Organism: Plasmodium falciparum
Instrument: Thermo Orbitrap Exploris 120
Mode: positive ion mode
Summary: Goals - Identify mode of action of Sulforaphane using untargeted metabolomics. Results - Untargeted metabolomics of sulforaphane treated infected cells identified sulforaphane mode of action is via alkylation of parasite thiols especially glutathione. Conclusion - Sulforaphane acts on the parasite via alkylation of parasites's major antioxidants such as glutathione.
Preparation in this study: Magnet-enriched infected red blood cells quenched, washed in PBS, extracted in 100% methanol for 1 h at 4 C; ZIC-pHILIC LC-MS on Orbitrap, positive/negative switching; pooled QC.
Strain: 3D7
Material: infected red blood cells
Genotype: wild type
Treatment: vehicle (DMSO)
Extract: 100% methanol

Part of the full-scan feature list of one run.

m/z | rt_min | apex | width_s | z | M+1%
689.636 | 3.11 | 1.8e6 | 5 | - | -
640.406 | 3.11 | 8.6e5 | 6 | - | -
610.541 | 3.11 | 8.4e5 | 8 | - | -
636.804 | 3.11 | 8.1e5 | 9 | - | -
682.521 | 3.11 | 4.4e5 | 5 | - | -
632.000 | 3.13 | 2.3e6 | 4 | - | -
739.577 | 3.13 | 6.6e5 | 8 | - | -
184.073 | 3.14 | 1.7e6 | 72 | - | -
391.284 | 3.14 | 5.8e5 | 15 | - | -
645.308 | 3.16 | 1.4e6 | 16 | - | -
698.340 | 3.16 | 1.1e6 | 8 | - | -
698.240 | 3.16 | 1.1e6 | 5 | - | -
480.309 | 3.16 | 4.1e5 | 9 | - | -
208.162 | 3.17 | 1.6e6 | 15 | - | -
838.626 | 3.17 | 1.6e6 | 139 | - | -
676.547 | 3.17 | 1.3e6 | 38 | - | -
645.208 | 3.17 | 1.2e6 | 9 | - | -
228.196 | 3.17 | 1.2e6 | 21 | - | -
640.705 | 3.17 | 8.3e5 | 8 | - | -
652.503 | 3.17 | 8.1e5 | 12 | - | -
680.730 | 3.17 | 7.7e5 | 9 | - | -
707.145 | 3.17 | 7.0e5 | 13 | - | -
663.319 | 3.17 | 5.9e5 | 5 | - | -
833.588 | 3.17 | 5.3e5 | 15 | - | -
880.593 | 3.17 | 5.1e5 | 9 | - | -
309.227 | 3.19 | 1.9e6 | 19 | - | -
685.233 | 3.19 | 1.0e6 | 8 | - | -
628.673 | 3.19 | 7.7e5 | 7 | - | -
754.141 | 3.19 | 7.6e5 | 5 | - | -
711.548 | 3.19 | 4.9e5 | 8 | - | -
704.559 | 3.19 | 4.7e5 | 46 | - | -
820.585 | 3.19 | 4.2e5 | 8 | - | -
524.371 | 3.20 | 1.5e6 | 25 | - | -
426.358 | 3.20 | 1.4e6 | 23 | - | -
654.315 | 3.20 | 1.1e6 | 15 | - | -
705.222 | 3.20 | 1.1e6 | 8 | - | -
730.594 | 3.20 | 6.8e5 | 46 | - | -
454.293 | 3.20 | 6.5e5 | 14 | - | -
190.147 | 3.20 | 5.1e5 | 27 | - | -
480.345 | 3.22 | 1.6e6 | 23 | - | -
680.329 | 3.22 | 1.1e6 | 15 | - | -
777.563 | 3.22 | 5.2e5 | 5 | - | -
295.211 | 3.22 | 4.9e5 | 9 | - | -
771.607 | 3.22 | 4.3e5 | 5 | - | -
768.925 | 3.22 | 4.0e5 | 9 | - | -
151.096 | 3.23 | 9.8e5 | 16 | - | -
664.419 | 3.23 | 9.7e5 | 6 | - | -
660.417 | 3.23 | 8.9e5 | 5 | - | -
706.594 | 3.23 | 8.4e5 | 45 | - | -
732.588 | 3.23 | 7.5e5 | 17 | - | -
79.614 | 3.23 | 4.3e5 | 9 | - | -
675.927 | 3.25 | 7.7e5 | 12 | - | -
656.507 | 3.25 | 7.4e5 | 12 | - | -
482.324 | 3.25 | 6.1e5 | 9 | - | -
720.588 | 3.25 | 5.0e5 | 18 | - | -
78.287 | 3.25 | 5.0e5 | 19 | - | -
427.361 | 3.25 | 4.6e5 | 13 | - | -
767.563 | 3.25 | 4.4e5 | 9 | - | -
496.340 | 3.26 | 2.0e6 | 22 | - | -
645.108 | 3.26 | 1.4e6 | 8 | - | -
672.424 | 3.26 | 1.3e6 | 7 | - | -
693.838 | 3.26 | 1.0e6 | 10 | - | -
711.447 | 3.26 | 7.2e5 | 8 | - | -
838.560 | 3.26 | 6.7e5 | 5 | - | -
649.811 | 3.28 | 1.7e6 | 5 | - | -
428.373 | 3.28 | 1.3e6 | 26 | - | -
733.622 | 3.28 | 9.2e5 | 23 | - | -
786.562 | 3.28 | 6.7e5 | 9 | - | -
225.189 | 3.28 | 5.7e5 | 15 | - | -
710.448 | 3.28 | 5.3e5 | 11 | - | -
400.342 | 3.29 | 2.2e6 | 21 | 1 | 29
698.139 | 3.29 | 1.9e6 | 9 | - | -
729.590 | 3.29 | 1.5e6 | 69 | - | -
670.867 | 3.29 | 1.1e6 | 9 | - | -
722.561 | 3.29 | 1.0e6 | 50 | - | -
648.318 | 3.29 | 8.7e5 | 15 | - | -
508.376 | 3.29 | 7.4e5 | 17 | - | -
667.422 | 3.31 | 2.4e6 | 6 | - | -
466.329 | 3.31 | 1.7e6 | 16 | - | -
620.394 | 3.31 | 1.0e6 | 18 | - | -
675.760 | 3.31 | 9.7e5 | 10 | - | -
705.446 | 3.31 | 7.4e5 | 14 | - | -
497.343 | 3.31 | 7.3e5 | 17 | - | -
452.313 | 3.31 | 6.6e5 | 11 | - | -
715.117 | 3.31 | 5.5e5 | 7 | - | -
684.933 | 3.32 | 1.3e6 | 9 | - | -
676.026 | 3.32 | 1.3e6 | 5 | - | -
482.361 | 3.32 | 1.0e6 | 17 | - | -
651.300 | 3.32 | 7.8e5 | 15 | - | -
216.196 | 3.32 | 7.7e5 | 9 | - | -
702.844 | 3.32 | 6.0e5 | 5 | - | -
761.517 | 3.34 | 9.7e5 | 67 | - | -
644.135 | 3.34 | 7.5e5 | 7 | - | -
650.113 | 3.34 | 7.4e5 | 5 | - | -
754.140 | 3.34 | 7.0e5 | 11 | - | -
510.392 | 3.34 | 5.9e5 | 18 | - | -
680.246 | 3.34 | 5.8e5 | 6 | - | -
623.296 | 3.34 | 5.6e5 | 7 | - | -
720.252 | 3.34 | 4.6e5 | 7 | - | -
749.136 | 3.34 | 3.7e5 | 7 | - | -
656.416 | 3.35 | 1.7e6 | 6 | - | -
668.422 | 3.35 | 8.6e5 | 8 | - | -
636.494 | 3.35 | 8.2e5 | 7 | - | -
671.724 | 3.37 | 2.1e6 | 5 | - | -
230.175 | 3.37 | 2.1e6 | 4 | - | -
453.845 | 3.37 | 1.7e6 | 15 | - | -
667.522 | 3.37 | 1.3e6 | 4 | - | -
75.613 | 3.37 | 1.2e6 | 8 | - | -
636.313 | 3.37 | 1.2e6 | 9 | - | -
649.711 | 3.37 | 1.0e6 | 7 | - | -
680.629 | 3.37 | 9.4e5 | 19 | - | -
658.717 | 3.37 | 6.2e5 | 5 | - | -
344.228 | 3.38 | 2.5e6 | 4 | - | -
231.170 | 3.38 | 1.7e6 | 5 | - | -
283.175 | 3.38 | 1.6e6 | 4 | - | -
410.240 | 3.38 | 1.5e6 | 4 | - | -
644.226 | 3.38 | 1.4e6 | 5 | - | -
315.134 | 3.38 | 1.1e6 | 5 | - | -
388.254 | 3.38 | 1.1e6 | 5 | - | -
526.372 | 3.38 | 1.0e6 | 7 | - | -
193.143 | 3.38 | 9.9e5 | 8 | - | -
662.919 | 3.38 | 8.6e5 | 5 | - | -
227.677 | 3.38 | 7.2e5 | 4 | - | -
650.352 | 3.38 | 6.6e5 | 5 | - | -
245.186 | 3.38 | 6.6e5 | 9 | - | -
212.092 | 3.38 | 6.5e5 | 21 | - | -
760.707 | 3.38 | 5.5e5 | 8 | - | -
393.223 | 3.40 | 2.4e6 | 3 | - | -
456.245 | 3.40 | 1.6e6 | 3 | - | -
256.176 | 3.40 | 1.3e6 | 3 | - | -
760.487 | 3.40 | 8.9e5 | 14 | - | -
790.538 | 3.40 | 6.8e5 | 16 | - | -
355.223 | 3.41 | 2.0e6 | 5 | - | -
761.529 | 3.41 | 1.2e6 | 13 | - | -
757.622 | 3.41 | 6.7e5 | 29 | - | -
440.251 | 3.41 | 5.0e5 | 4 | - | -
203.085 | 3.43 | 1.9e6 | 60 | - | -
356.273 | 3.43 | 6.0e5 | 10 | - | -
767.563 | 3.43 | 5.1e5 | 14 | - | -
737.579 | 3.45 | 2.3e6 | 115 | - | -
658.541 | 3.45 | 8.6e5 | 44 | - | -
209.165 | 3.45 | 7.4e5 | 14 | - | -
734.613 | 3.45 | 6.0e5 | 43 | - | -
632.525 | 3.45 | 5.9e5 | 32 | - | -
190.148 | 3.45 | 5.3e5 | 36 | - | -
418.291 | 3.45 | 5.3e5 | 5 | - | -
833.588 | 3.45 | 5.0e5 | 7 | - | -
724.528 | 3.46 | 1.5e6 | 80 | - | -
693.525 | 3.46 | 5.6e5 | 24 | - | -
748.615 | 3.46 | 4.0e5 | 14 | - | -
791.540 | 3.46 | 3.7e5 | 6 | - | -
87.177 | 3.48 | 2.2e6 | 15 | - | -
348.773 | 3.48 | 1.4e6 | 7 | 2 | 54
391.284 | 3.48 | 5.8e5 | 7 | - | -
195.123 | 3.49 | 1.3e6 | 19 | - | -
717.591 | 3.49 | 1.0e6 | 36 | - | -
389.812 | 3.49 | 6.5e5 | 15 | - | -
837.547 | 3.49 | 4.7e5 | 5 | - | -
100.112 | 3.49 | 4.5e5 | 24 | - | -
188.128 | 3.49 | 4.5e5 | 13 | - | -
400.244 | 3.49 | 4.2e5 | 12 | - | -
765.604 | 3.49 | 3.5e5 | 11 | - | -
795.593 | 3.49 | 3.0e5 | 8 | - | -
725.532 | 3.51 | 8.4e5 | 39 | - | -
717.562 | 3.51 | 7.7e5 | 15 | - | -
754.565 | 3.51 | 6.0e5 | 8 | - | -
794.607 | 3.51 | 5.5e5 | 43 | - | -
79.614 | 3.51 | 4.9e5 | 38 | - | -
83.177 | 3.51 | 2.8e5 | 11 | - | -
691.511 | 3.52 | 1.2e6 | 44 | - | -
770.605 | 3.52 | 8.1e5 | 87 | - | -
814.559 | 3.52 | 5.9e5 | 13 | 1 | 65
760.501 | 3.52 | 5.7e5 | 5 | - | -
752.525 | 3.52 | 4.5e5 | 35 | - | -
793.558 | 3.54 | 1.4e6 | 52 | - | -
880.592 | 3.54 | 9.0e5 | 16 | - | -
773.626 | 3.54 | 7.5e5 | 25 | - | -
538.520 | 3.54 | 7.0e5 | 27 | - | -
659.545 | 3.54 | 5.6e5 | 13 | - | -
760.463 | 3.54 | 5.3e5 | 12 | - | -
749.532 | 3.54 | 5.1e5 | 25 | - | -
810.530 | 3.54 | 4.7e5 | 20 | - | -
809.654 | 3.54 | 4.5e5 | 25 | - | -
760.722 | 3.54 | 4.1e5 | 13 | - | -
839.563 | 3.54 | 4.0e5 | 15 | - | -
85.843 | 3.54 | 3.8e5 | 47 | - | -
757.594 | 3.54 | 3.3e5 | 7 | - | -
761.542 | 3.55 | 2.4e6 | 48 | - | -
89.843 | 3.55 | 9.4e5 | 5 | - | -
732.589 | 3.55 | 7.7e5 | 62 | - | -
198.076 | 3.55 | 5.8e5 | 16 | - | -
841.717 | 3.55 | 5.1e5 | 10 | - | -
359.371 | 3.55 | 3.7e5 | 6 | - | -
787.530 | 3.55 | 3.3e5 | 10 | - | -
172.116 | 3.55 | 3.2e5 | 7 | - | -
760.643 | 3.57 | 2.5e6 | 111 | 1 | 48
788.675 | 3.57 | 6.6e5 | 6 | - | -
80.037 | 3.57 | 4.5e5 | 5 | - | -
114.091 | 3.58 | 4.1e5 | 9 | - | -
82.729 | 3.60 | 8.8e5 | 41 | - | -
756.590 | 3.60 | 7.4e5 | 42 | - | -
633.528 | 3.60 | 3.7e5 | 10 | - | -
89.843 | 3.61 | 8.8e5 | 25 | - | -
313.274 | 3.61 | 3.0e5 | 9 | - | -
145.097 | 3.61 | 3.0e5 | 5 | - | -
738.582 | 3.63 | 4.7e5 | 8 | - | -
575.503 | 3.63 | 3.9e5 | 21 | - | -
131.118 | 3.63 | 2.9e5 | 13 | - | -
87.848 | 3.64 | 9.9e5 | 43 | - | -
786.562 | 3.64 | 7.1e5 | 40 | - | -
608.525 | 3.66 | 6.9e5 | 5 | - | -
748.529 | 3.66 | 6.8e5 | 61 | - | -
203.139 | 3.66 | 6.6e5 | 17 | - | -
113.107 | 3.66 | 5.5e5 | 11 | - | -
82.616 | 3.66 | 2.5e5 | 11 | - | -
213.098 | 3.67 | 1.7e6 | 26 | - | -
776.559 | 3.67 | 1.1e6 | 62 | - | -
760.488 | 3.67 | 9.0e5 | 12 | - | -
721.594 | 3.67 | 3.2e5 | 11 | - | -
758.626 | 3.69 | 3.4e5 | 11 | - | -
614.563 | 3.70 | 4.9e5 | 16 | - | -
758.618 | 3.70 | 3.7e5 | 14 | - | -
81.731 | 3.72 | 2.2e6 | 117 | - | -
87.177 | 3.72 | 2.1e6 | 18 | - | -
82.729 | 3.72 | 9.4e5 | 10 | - | -
86.179 | 3.72 | 8.7e5 | 69 | - | -
414.235 | 3.72 | 6.9e5 | 28 | - | -
729.527 | 3.72 | 4.1e5 | 11 | - | -
630.618 | 3.72 | 3.9e5 | 13 | - | -
196.097 | 3.72 | 3.2e5 | 6 | - | -
79.838 | 3.73 | 1.4e6 | 36 | - | -
720.589 | 3.73 | 6.8e5 | 26 | - | -
79.950 | 3.73 | 6.1e5 | 32 | - | -
719.576 | 3.73 | 5.8e5 | 28 | - | -
538.162 | 3.73 | 3.9e5 | 5 | - | -
89.071 | 3.73 | 3.5e5 | 28 | - | -
83.177 | 3.73 | 3.5e5 | 13 | - | -
190.399 | 3.73 | 3.3e5 | 27 | - | -
801.619 | 3.75 | 1.3e6 | 56 | - | -
687.576 | 3.75 | 6.9e5 | 62 | - | -
754.565 | 3.75 | 5.1e5 | 15 | - | -
82.505 | 3.75 | 3.8e5 | 69 | - | -
748.616 | 3.75 | 3.8e5 | 9 | - | -
339.289 | 3.76 | 1.0e6 | 33 | - | -
777.562 | 3.76 | 7.2e5 | 15 | - | -
837.546 | 3.76 | 3.7e5 | 8 | - | -
717.562 | 3.76 | 3.6e5 | 29 | - | -
659.545 | 3.76 | 3.5e5 | 12 | - | -
777.609 | 3.78 | 1.3e6 | 74 | - | -
718.573 | 3.78 | 9.0e5 | 103 | - | -
760.746 | 3.78 | 3.8e5 | 9 | - | -
147.113 | 3.78 | 3.6e5 | 6 | - | -
84.062 | 3.78 | 3.2e5 | 13 | - | -
824.616 | 3.80 | 4.3e5 | 13 | - | -
606.553 | 3.80 | 4.0e5 | 5 | - | -
601.519 | 3.80 | 3.3e5 | 13 | - | -
804.637 | 3.81 | 4.6e5 | 7 | - | -
172.116 | 3.81 | 2.8e5 | 6 | - | -
383.331 | 3.83 | 3.0e5 | 12 | - | -
788.526 | 3.83 | 2.5e5 | 5 | - | -
184.073 | 3.84 | 1.4e6 | 60 | - | -
788.675 | 3.84 | 7.7e5 | 5 | - | -
90.067 | 3.84 | 7.4e5 | 6 | - | -
768.590 | 3.84 | 7.0e5 | 39 | - | -
794.590 | 3.84 | 6.5e5 | 41 | - | -
689.592 | 3.84 | 6.3e5 | 47 | - | -
118.123 | 3.84 | 5.5e5 | 28 | - | -
90.291 | 3.84 | 4.6e5 | 52 | - | -
718.593 | 3.84 | 4.0e5 | 10 | - | -
81.842 | 3.84 | 3.9e5 | 64 | - | -
774.553 | 3.84 | 2.6e5 | 4 | - | -
778.574 | 3.86 | 1.5e6 | 82 | - | -
818.663 | 3.86 | 5.5e5 | 22 | - | -
340.259 | 3.86 | 4.8e5 | 6 | - | -
750.591 | 3.87 | 1.3e6 | 78 | - | -
790.538 | 3.87 | 4.0e5 | 40 | - | -
131.118 | 3.87 | 3.7e5 | 11 | - | -
171.113 | 3.89 | 2.0e6 | 65 | - | -
760.488 | 3.89 | 7.6e5 | 10 | - | -
186.124 | 3.89 | 5.1e5 | 21 | - | -
145.134 | 3.89 | 3.0e5 | 29 | - | -
365.207 | 3.89 | 2.9e5 | 5 | - | -
343.198 | 3.90 | 5.4e5 | 33 | - | -
199.181 | 3.90 | 3.6e5 | 5 | - | -
402.268 | 3.90 | 2.4e5 | 23 | - | -
213.098 | 3.92 | 1.7e6 | 72 | - | -
611.544 | 3.92 | 1.0e6 | 37 | - | -
729.527 | 3.92 | 3.4e5 | 8 | - | -
214.091 | 3.93 | 9.8e5 | 42 | - | -
90.410 | 3.93 | 8.4e5 | 30 | - | -
162.149 | 3.93 | 4.3e5 | 36 | - | -
190.107 | 3.93 | 3.9e5 | 5 | - | -
239.139 | 3.93 | 2.6e5 | 14 | - | -
471.354 | 3.95 | 1.4e6 | 52 | - | -
603.534 | 3.96 | 9.8e5 | 79 | - | -
85.395 | 3.96 | 3.8e5 | 75 | - | -
610.541 | 3.98 | 2.1e6 | 58 | - | -
82.953 | 3.98 | 1.4e6 | 13 | - | -
624.557 | 3.98 | 4.8e5 | 36 | - | -
90.179 | 3.98 | 4.2e5 | 55 | - | -
703.547 | 3.98 | 3.5e5 | 53 | - | -
751.548 | 3.99 | 9.7e5 | 46 | - | -
839.564 | 3.99 | 5.2e5 | 28 | - | -
601.518 | 3.99 | 3.3e5 | 13 | - | -
197.156 | 3.99 | 2.9e5 | 6 | - | -
87.177 | 4.01 | 1.5e6 | 27 | - | -
760.669 | 4.01 | 9.0e5 | 10 | - | -
90.067 | 4.01 | 6.2e5 | 5 | - | -
79.950 | 4.01 | 5.6e5 | 18 | - | -
83.177 | 4.01 | 4.0e5 | 39 | - | -
757.595 | 4.01 | 3.4e5 | 18 | - | -
80.037 | 4.01 | 3.1e5 | 23 | - | -
86.067 | 4.02 | 2.2e6 | 127 | - | -
800.617 | 4.02 | 2.0e6 | 72 | - | -
686.572 | 4.02 | 1.4e6 | 21 | - | -
358.368 | 4.02 | 1.1e6 | 58 | - | -
82.729 | 4.02 | 9.8e5 | 20 | - | -
472.357 | 4.02 | 4.9e5 | 29 | - | -
624.236 | 4.02 | 4.8e5 | 10 | - | -
440.250 | 4.02 | 4.4e5 | 16 | - | -
313.274 | 4.02 | 3.1e5 | 20 | - | -
687.201 | 4.02 | 2.5e5 | 8 | - | -
688.587 | 4.04 | 9.8e5 | 67 | - | -
760.501 | 4.04 | 7.3e5 | 15 | - | -
771.608 | 4.04 | 5.4e5 | 34 | - | -
330.337 | 4.04 | 4.2e5 | 16 | - | -
145.097 | 4.04 | 3.3e5 | 21 | - | -
642.593 | 4.04 | 2.5e5 | 9 | - | -
788.567 | 4.05 | 1.9e6 | 63 | - | -
839.635 | 4.05 | 8.0e5 | 42 | - | -
151.096 | 4.07 | 6.0e5 | 22 | - | -
747.608 | 4.08 | 1.3e6 | 132 | - | -
90.067 | 4.08 | 5.7e5 | 6 | - | -
402.268 | 4.08 | 5.1e5 | 13 | - | -
797.625 | 4.08 | 3.5e5 | 15 | - | -
810.654 | 4.08 | 2.6e5 | 8 | - | -
86.290 | 4.08 | 2.3e5 | 16 | - | -
779.578 | 4.10 | 1.0e6 | 47 | - | -
766.575 | 4.10 | 4.9e5 | 42 | - | -
222.112 | 4.10 | 4.8e5 | 6 | - | -
894.755 | 4.10 | 3.9e5 | 5 | - | -
837.546 | 4.10 | 3.4e5 | 19 | - | -
82.281 | 4.10 | 2.4e5 | 10 | - | -
662.572 | 4.11 | 2.1e6 | 76 | - | -
104.071 | 4.11 | 6.7e5 | 88 | - | -
578.522 | 4.11 | 4.7e5 | 47 | - | -
128.071 | 4.11 | 4.5e5 | 64 | - | -
690.562 | 4.11 | 3.3e5 | 22 | - | -
631.622 | 4.11 | 3.0e5 | 5 | - | -
760.669 | 4.13 | 7.2e5 | 16 | - | -
112.087 | 4.13 | 7.1e5 | 7 | - | -
840.575 | 4.13 | 6.0e5 | 29 | - | -
114.066 | 4.13 | 3.1e5 | 7 | - | -
194.118 | 4.13 | 2.9e5 | 7 | - | -
613.183 | 4.13 | 2.6e5 | 11 | - | -
753.562 | 4.14 | 2.0e6 | 97 | - | -
626.572 | 4.14 | 6.2e5 | 33 | - | -
190.148 | 4.14 | 4.6e5 | 19 | - | -
734.613 | 4.14 | 4.5e5 | 18 | - | -
82.840 | 4.14 | 4.5e5 | 91 | - | -
1031.808 | 4.14 | 4.4e5 | 7 | - | -
606.554 | 4.14 | 4.3e5 | 14 | - | -
79.614 | 4.14 | 3.7e5 | 31 | - | -
693.525 | 4.14 | 3.6e5 | 10 | - | -
190.399 | 4.14 | 2.5e5 | 7 | - | -
746.605 | 4.16 | 2.5e6 | 131 | - | -
79.838 | 4.16 | 1.4e6 | 80 | - | -
663.575 | 4.16 | 1.1e6 | 53 | - | -
647.617 | 4.16 | 5.6e5 | 55 | - | -
765.607 | 4.16 | 5.3e5 | 25 | - | -
786.539 | 4.16 | 4.6e5 | 13 | - | -
971.673 | 4.16 | 4.4e5 | 9 | - | -
472.358 | 4.16 | 4.3e5 | 14 | - | -
166.089 | 4.16 | 4.2e5 | 14 | - | -
87.959 | 4.16 | 2.8e5 | 57 | - | -
80.062 | 4.16 | 2.6e5 | 11 | - | -
87.848 | 4.18 | 1.5e6 | 92 | - | -
789.571 | 4.18 | 1.1e6 | 74 | - | -
759.610 | 4.18 | 5.4e5 | 15 | - | -
359.372 | 4.18 | 3.6e5 | 5 | - | -
783.638 | 4.18 | 3.6e5 | 40 | - | -
84.062 | 4.18 | 2.6e5 | 9 | - | -
738.541 | 4.18 | 2.4e5 | 5 | - | -
754.572 | 4.19 | 6.2e5 | 23 | - | -
789.581 | 4.19 | 6.0e5 | 43 | - | -
760.434 | 4.19 | 3.1e5 | 6 | - | -
843.727 | 4.19 | 3.0e5 | 8 | - | -
197.156 | 4.19 | 3.0e5 | 26 | - | -
86.179 | 4.21 | 8.8e5 | 48 | - | -
604.538 | 4.21 | 5.9e5 | 51 | - | -
123.055 | 4.21 | 2.9e5 | 17 | - | -
72.081 | 4.22 | 1.3e6 | 80 | - | -
95.060 | 4.22 | 6.2e5 | 9 | - | -
631.622 | 4.22 | 4.7e5 | 7 | - | -
676.546 | 4.22 | 2.6e5 | 8 | - | -
117.139 | 4.24 | 2.3e6 | 80 | - | -
646.614 | 4.24 | 1.2e6 | 64 | - | -
699.258 | 4.24 | 3.2e5 | 14 | - | -
614.563 | 4.25 | 5.4e5 | 34 | - | -
70.953 | 4.25 | 4.3e5 | 65 | - | -
